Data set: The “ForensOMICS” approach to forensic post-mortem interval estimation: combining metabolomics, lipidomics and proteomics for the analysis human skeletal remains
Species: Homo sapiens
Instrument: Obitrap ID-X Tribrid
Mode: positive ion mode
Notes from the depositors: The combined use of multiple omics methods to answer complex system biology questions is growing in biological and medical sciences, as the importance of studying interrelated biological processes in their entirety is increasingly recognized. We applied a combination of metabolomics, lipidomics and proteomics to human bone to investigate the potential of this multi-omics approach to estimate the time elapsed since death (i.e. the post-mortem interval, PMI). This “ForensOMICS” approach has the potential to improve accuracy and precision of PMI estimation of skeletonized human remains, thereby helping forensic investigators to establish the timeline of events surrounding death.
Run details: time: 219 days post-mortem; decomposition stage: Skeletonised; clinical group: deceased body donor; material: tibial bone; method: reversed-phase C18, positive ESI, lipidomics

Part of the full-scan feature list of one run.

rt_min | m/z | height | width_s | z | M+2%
4.95 | 642.5144 | 2.2e5 | 9 | - | -
4.95 | 686.5043 | 1.9e5 | 9 | - | -
4.95 | 482.4567 | 1.7e5 | 7 | - | -
4.98 | 516.4771 | 3.3e5 | 8 | 1 | -
4.98 | 460.3611 | 2.9e5 | 5 | - | -
4.98 | 463.3785 | 2.0e5 | 9 | - | -
4.98 | 740.0372 | 1.7e5 | 8 | - | -
4.98 | 674.5007 | 1.7e5 | 10 | - | -
4.99 | 744.5606 | 2.7e5 | 6 | 1 | -
5.01 | 1033.6931 | 4.4e5 | 10 | - | -
5.01 | 1045.6729 | 4.1e5 | 6 | 1 | -
5.01 | 1019.6570 | 2.9e5 | 5 | 1 | -
5.01 | 1091.7328 | 2.8e5 | 5 | - | -
5.01 | 1090.7303 | 2.5e5 | 8 | - | -
5.01 | 717.5546 | 2.5e5 | 10 | - | -
5.01 | 1064.7146 | 2.3e5 | 5 | - | -
5.01 | 1078.7487 | 2.1e5 | 7 | 1 | -
5.01 | 739.5358 | 1.9e5 | 9 | - | -
5.01 | 1041.6375 | 1.9e5 | 5 | 1 | -
5.01 | 779.0478 | 1.8e5 | 15 | - | -
5.02 | 510.4360 | 8.1e5 | 4 | 1 | -
5.02 | 747.5656 | 5.5e5 | 22 | - | -
5.02 | 554.4621 | 4.9e5 | 8 | 1 | -
5.02 | 844.0835 | 4.3e5 | 8 | - | -
5.02 | 598.4874 | 3.6e5 | 13 | - | -
5.02 | 629.4674 | 3.5e5 | 8 | - | -
5.02 | 1037.7729 | 3.4e5 | 10 | - | -
5.02 | 793.0635 | 2.9e5 | 5 | 2 | -
5.02 | 733.5500 | 2.7e5 | 11 | - | -
5.02 | 965.7144 | 2.0e5 | 19 | - | -
5.02 | 554.5139 | 1.8e5 | 5 | - | -
5.02 | 686.5394 | 1.7e5 | 9 | - | -
5.02 | 485.3565 | 1.6e5 | 15 | - | -
5.03 | 514.3756 | 1.9e5 | 6 | - | -
5.03 | 908.6491 | 1.8e5 | 10 | - | -
5.03 | 372.2594 | 1.7e5 | 3 | - | -
5.06 | 651.4836 | 1.6e5 | 13 | - | -
5.09 | 622.5395 | 4.0e5 | 6 | 1 | -
5.09 | 910.1224 | 2.1e5 | 6 | - | -
5.09 | 931.6345 | 1.8e5 | 6 | - | -
5.09 | 602.4734 | 1.8e5 | 9 | - | -
5.09 | 651.7895 | 1.8e5 | 17 | - | -
5.11 | 663.4564 | 1.8e5 | 27 | - | -
5.12 | 378.3303 | 2.2e5 | 5 | - | -
5.12 | 525.0419 | 2.2e5 | 8 | - | -
5.13 | 844.5848 | 2.6e5 | 4 | - | -
5.13 | 806.6713 | 2.0e5 | 9 | - | -
5.14 | 724.5935 | 6.5e5 | 7 | 1 | -
5.14 | 707.5668 | 6.5e5 | 7 | - | -
5.14 | 1081.6916 | 4.7e5 | 7 | - | -
5.14 | 1096.7890 | 4.6e5 | 3 | - | -
5.14 | 467.4133 | 3.6e5 | 6 | - | -
5.14 | 585.4759 | 3.1e5 | 7 | - | -
5.14 | 755.5651 | 2.9e5 | 8 | - | -
5.14 | 564.0713 | 2.3e5 | 5 | - | -
5.14 | 888.6092 | 2.0e5 | 6 | - | -
5.14 | 735.5890 | 2.0e5 | 9 | - | -
5.14 | 1126.7502 | 2.0e5 | 6 | - | -
5.14 | 487.3606 | 1.8e5 | 6 | - | -
5.14 | 1103.6734 | 1.8e5 | 5 | - | -
5.16 | 598.0849 | 3.2e5 | 5 | - | -
5.16 | 700.5330 | 1.6e5 | 5 | - | -
5.16 | 734.5859 | 5.4e5 | 8 | - | -
5.16 | 1082.6945 | 2.3e5 | 9 | - | -
5.16 | 708.5699 | 2.3e5 | 8 | - | -
5.16 | 514.8778 | 1.8e5 | 3 | - | -
5.18 | 518.4199 | 4.7e5 | 7 | - | -
5.18 | 909.6186 | 2.7e5 | 2 | - | -
5.21 | 1050.7875 | 5.1e5 | 8 | - | -
5.21 | 367.4048 | 2.1e5 | 6 | - | -
5.21 | 656.4537 | 1.8e5 | 24 | - | -
5.22 | 641.5444 | 2.6e5 | 7 | 1 | -
5.22 | 534.7208 | 1.9e5 | 3 | - | -
5.23 | 1005.7300 | 8.0e5 | 7 | 1 | 22
5.23 | 1027.7118 | 6.7e5 | 6 | 1 | -
5.23 | 492.3633 | 3.1e5 | 6 | - | -
5.23 | 1022.7568 | 2.6e5 | 7 | 1 | -
5.23 | 801.0596 | 1.8e5 | 3 | - | -
5.23 | 627.7688 | 1.7e5 | 4 | - | -
5.24 | 879.2810 | 3.1e5 | 7 | 1 | -
5.25 | 878.2802 | 3.2e5 | 7 | - | -
5.29 | 1024.7719 | 6.2e5 | 5 | 1 | -
5.29 | 858.6010 | 4.9e5 | 5 | - | -
5.29 | 749.0372 | 4.8e5 | 7 | - | -
5.29 | 1001.6968 | 4.4e5 | 6 | 1 | -
5.29 | 804.6566 | 4.0e5 | 6 | - | -
5.29 | 1051.7906 | 3.9e5 | 7 | - | -
5.29 | 551.4204 | 3.6e5 | 6 | 1 | -
5.29 | 625.5141 | 3.6e5 | 7 | 1 | -
5.29 | 670.2411 | 3.2e5 | 5 | - | -
5.29 | 579.4516 | 3.1e5 | 5 | 1 | -
5.29 | 598.4883 | 3.1e5 | 6 | 1 | -
5.29 | 671.2419 | 2.8e5 | 5 | 1 | -
5.29 | 556.3756 | 2.6e5 | 7 | - | -
5.29 | 1047.7081 | 2.6e5 | 6 | 1 | -
5.29 | 698.2722 | 2.6e5 | 3 | 1 | -
5.29 | 909.6210 | 2.3e5 | 6 | - | -
5.29 | 996.7414 | 2.1e5 | 5 | 1 | -
5.29 | 393.3158 | 2.0e5 | 6 | - | -
5.29 | 656.7864 | 1.8e5 | 14 | - | -
